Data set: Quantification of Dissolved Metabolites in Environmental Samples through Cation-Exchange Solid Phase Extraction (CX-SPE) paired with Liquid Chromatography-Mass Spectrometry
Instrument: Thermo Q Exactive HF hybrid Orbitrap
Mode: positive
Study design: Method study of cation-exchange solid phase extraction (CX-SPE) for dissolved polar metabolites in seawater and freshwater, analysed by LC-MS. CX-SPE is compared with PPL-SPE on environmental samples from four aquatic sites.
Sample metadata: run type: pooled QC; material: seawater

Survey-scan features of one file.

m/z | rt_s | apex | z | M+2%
155.118 | 134 | 3.5e4 | - | -
261.122 | 134 | 3.3e4 | - | -
167.082 | 134 | 2.9e4 | - | -
128.071 | 134 | 2.5e4 | - | -
156.102 | 135 | 9.8e4 | - | -
210.113 | 135 | 9.7e4 | - | -
142.086 | 135 | 9.6e4 | - | -
267.145 | 135 | 9.6e4 | - | -
200.128 | 135 | 9.3e4 | - | -
202.144 | 135 | 8.6e4 | - | -
181.097 | 135 | 8.5e4 | - | -
88.040 | 135 | 8.4e4 | - | -
98.061 | 135 | 7.9e4 | - | -
182.118 | 135 | 7.8e4 | - | -
196.097 | 135 | 7.6e4 | - | -
203.139 | 135 | 7.6e4 | - | -
154.086 | 135 | 7.3e4 | - | -
217.107 | 135 | 7.1e4 | - | -
240.123 | 135 | 7.0e4 | - | -
237.123 | 135 | 6.9e4 | - | -
122.024 | 135 | 6.9e4 | - | -
139.087 | 135 | 6.9e4 | - | -
208.097 | 135 | 6.5e4 | - | -
214.143 | 135 | 6.4e4 | - | -
195.113 | 135 | 6.4e4 | - | -
198.112 | 135 | 6.4e4 | - | -
172.097 | 135 | 6.2e4 | - | -
213.073 | 135 | 5.6e4 | - | -
220.097 | 135 | 5.4e4 | - | -
189.066 | 135 | 5.4e4 | - | -
216.124 | 135 | 5.4e4 | - | -
183.113 | 135 | 5.3e4 | - | -
164.071 | 135 | 5.2e4 | - | -
254.139 | 135 | 5.2e4 | - | -
439.121 | 135 | 5.2e4 | - | -
238.108 | 135 | 4.9e4 | - | -
226.144 | 135 | 4.9e4 | - | -
232.097 | 135 | 4.9e4 | - | -
123.081 | 135 | 4.7e4 | - | -
242.175 | 135 | 4.7e4 | - | -
184.097 | 135 | 4.6e4 | - | -
201.066 | 135 | 4.6e4 | - | -
204.124 | 135 | 4.5e4 | - | -
182.081 | 135 | 4.5e4 | - | -
232.155 | 135 | 4.4e4 | - | -
209.129 | 135 | 4.4e4 | - | -
226.108 | 135 | 4.3e4 | - | -
173.079 | 135 | 4.2e4 | - | -
246.170 | 135 | 4.0e4 | - | -
173.071 | 135 | 4.0e4 | - | -
266.139 | 135 | 4.0e4 | - | -
140.071 | 135 | 3.9e4 | - | -
242.139 | 135 | 3.9e4 | - | -
281.150 | 135 | 3.8e4 | - | -
245.150 | 135 | 3.7e4 | - | -
225.123 | 135 | 3.7e4 | - | -
159.113 | 135 | 3.7e4 | - | -
406.189 | 135 | 3.5e4 | - | -
278.139 | 135 | 3.5e4 | - | -
244.154 | 135 | 3.5e4 | - | -
296.150 | 135 | 3.1e4 | - | -
294.134 | 135 | 3.1e4 | - | -
235.108 | 135 | 3.0e4 | - | -
106.066 | 135 | 3.0e4 | - | -
211.108 | 135 | 2.9e4 | - | -
280.155 | 135 | 2.8e4 | - | -
107.086 | 135 | 2.7e4 | - | -
216.066 | 135 | 2.6e4 | - | -
190.050 | 136 | 8.8e4 | - | -
82.066 | 136 | 8.0e4 | - | -
190.108 | 136 | 6.7e4 | - | -
229.118 | 136 | 5.7e4 | - | -
282.170 | 136 | 5.2e4 | - | -
247.167 | 136 | 5.1e4 | - | -
169.097 | 136 | 4.6e4 | - | -
249.124 | 136 | 4.3e4 | - | -
140.118 | 136 | 4.1e4 | - | -
207.124 | 136 | 3.7e4 | - | -
161.071 | 136 | 3.5e4 | - | -
141.102 | 136 | 3.5e4 | - | -
187.050 | 136 | 3.3e4 | - | -
86.097 | 136 | 3.0e4 | - | -
158.081 | 136 | 3.0e4 | - | -
185.129 | 136 | 2.5e4 | - | -
216.095 | 136 | 2.4e4 | - | -
141.066 | 136 | 2.3e4 | - | -
422.184 | 137 | 9.6e4 | - | -
129.102 | 137 | 9.5e4 | - | -
154.098 | 137 | 9.1e4 | - | -
230.248 | 137 | 7.7e4 | - | -
394.189 | 137 | 7.4e4 | - | -
145.097 | 137 | 7.2e4 | - | -
198.124 | 137 | 6.9e4 | - | -
102.067 | 137 | 6.7e4 | - | -
164.093 | 137 | 6.6e4 | - | -
181.109 | 137 | 6.6e4 | - | -
139.098 | 137 | 5.9e4 | - | -
168.113 | 137 | 5.5e4 | - | -
315.301 | 137 | 4.7e4 | - | -
175.098 | 137 | 3.9e4 | - | -
153.077 | 137 | 3.9e4 | - | -
264.192 | 137 | 3.8e4 | - | -
155.082 | 137 | 3.4e4 | - | -
114.067 | 137 | 3.4e4 | - | -
180.113 | 137 | 3.3e4 | - | -
202.108 | 137 | 2.9e4 | - | -
84.045 | 137 | 2.9e4 | - | -
439.211 | 137 | 2.5e4 | - | -
139.018 | 137 | 2.4e4 | - | -
330.264 | 137 | 2.3e4 | - | -
336.148 | 138 | 7.4e4 | - | -
246.181 | 138 | 6.1e4 | - | -
124.112 | 138 | 3.9e4 | - | -
120.066 | 138 | 3.5e4 | - | -
410.184 | 138 | 3.0e4 | - | -
550.709 | 139 | 3.6e4 | - | -
438.180 | 140 | 5.1e4 | - | -
382.201 | 140 | 3.1e4 | - | -
385.197 | 140 | 3.1e4 | - | -
504.124 | 140 | 2.8e4 | - | -
416.215 | 140 | 2.0e4 | - | -
506.225 | 140 | 1.5e4 | - | -
193.095 | 141 | 9.5e4 | - | -
339.621 | 141 | 9.0e4 | - | -
656.253 | 141 | 7.8e4 | - | -
578.275 | 141 | 6.5e4 | - | -
509.185 | 141 | 5.4e4 | - | -
467.147 | 141 | 4.5e4 | - | -
251.055 | 141 | 3.8e4 | - | -
505.120 | 141 | 3.6e4 | - | -
280.121 | 141 | 3.6e4 | - | -
246.134 | 141 | 2.9e4 | - | -
613.245 | 141 | 2.9e4 | - | -
115.095 | 141 | 2.6e4 | - | -
134.118 | 141 | 2.2e4 | - | -
97.992 | 141 | 2.1e4 | - | -
167.118 | 141 | 1.6e4 | - | -
461.139 | 142 | 5.0e4 | - | -
294.032 | 142 | 4.0e4 | - | -
126.078 | 142 | 3.7e4 | - | -
150.113 | 142 | 3.3e4 | - | -
179.126 | 142 | 2.2e4 | - | -
314.018 | 142 | 2.2e4 | - | -
261.160 | 142 | 2.2e4 | - | -
505.222 | 143 | 6.1e4 | - | -
245.150 | 143 | 2.0e4 | - | -
579.688 | 143 | 1.9e4 | - | -
447.159 | 144 | 6.5e4 | - | -
615.262 | 144 | 5.1e4 | - | -
252.049 | 144 | 3.9e4 | - | -
121.076 | 144 | 2.0e4 | - | -
243.134 | 144 | 1.8e4 | - | -
474.145 | 144 | 3.8e4 | - | -
126.078 | 144 | 3.5e4 | - | -
475.143 | 144 | 3.1e4 | - | -
96.058 | 144 | 2.9e4 | - | -
110.080 | 144 | 2.2e4 | - | -
182.190 | 144 | 2.2e4 | - | -
180.109 | 144 | 2.1e4 | - | -
319.055 | 144 | 1.8e4 | - | -
383.134 | 144 | 1.8e4 | - | -
112.062 | 145 | 2.6e4 | - | -
131.118 | 145 | 1.6e4 | - | -
252.138 | 146 | 3.4e4 | - | -
226.211 | 146 | 3.1e4 | - | -
144.081 | 146 | 2.6e4 | - | -
251.223 | 146 | 2.3e4 | - | -
91.042 | 146 | 2.0e4 | - | -
657.254 | 146 | 1.9e4 | - | -
445.667 | 147 | 3.6e4 | - | -
138.969 | 147 | 2.5e4 | - | -
89.080 | 148 | 2.2e4 | - | -
82.946 | 148 | 1.8e4 | - | -
94.053 | 148 | 1.7e4 | - | -
246.134 | 149 | 2.2e4 | - | -
178.986 | 150 | 2.1e4 | - | -
234.185 | 150 | 1.8e4 | - | -
399.972 | 150 | 1.6e4 | - | -
148.097 | 150 | 1.6e4 | - | -
369.101 | 151 | 2.9e4 | - | -
258.170 | 151 | 2.1e4 | - | -
275.104 | 151 | 1.9e4 | - | -
211.296 | 152 | 3.1e4 | - | -
164.107 | 152 | 1.9e4 | - | -
294.134 | 152 | 1.6e4 | - | -
503.124 | 153 | 7.0e4 | - | -
340.123 | 153 | 2.9e4 | - | -
137.082 | 153 | 2.1e4 | - | -
381.110 | 153 | 2.1e4 | - | -
245.095 | 153 | 2.0e4 | - | -
227.657 | 153 | 1.9e4 | - | -
183.113 | 153 | 1.8e4 | - | -
366.211 | 153 | 1.7e4 | - | -
403.234 | 153 | 1.7e4 | - | -
397.398 | 153 | 1.6e4 | - | -
208.097 | 153 | 1.4e4 | - | -
167.118 | 154 | 1.6e4 | - | -
292.036 | 155 | 9.8e4 | - | -
252.025 | 155 | 2.1e4 | - | -
349.994 | 155 | 1.5e4 | - | -
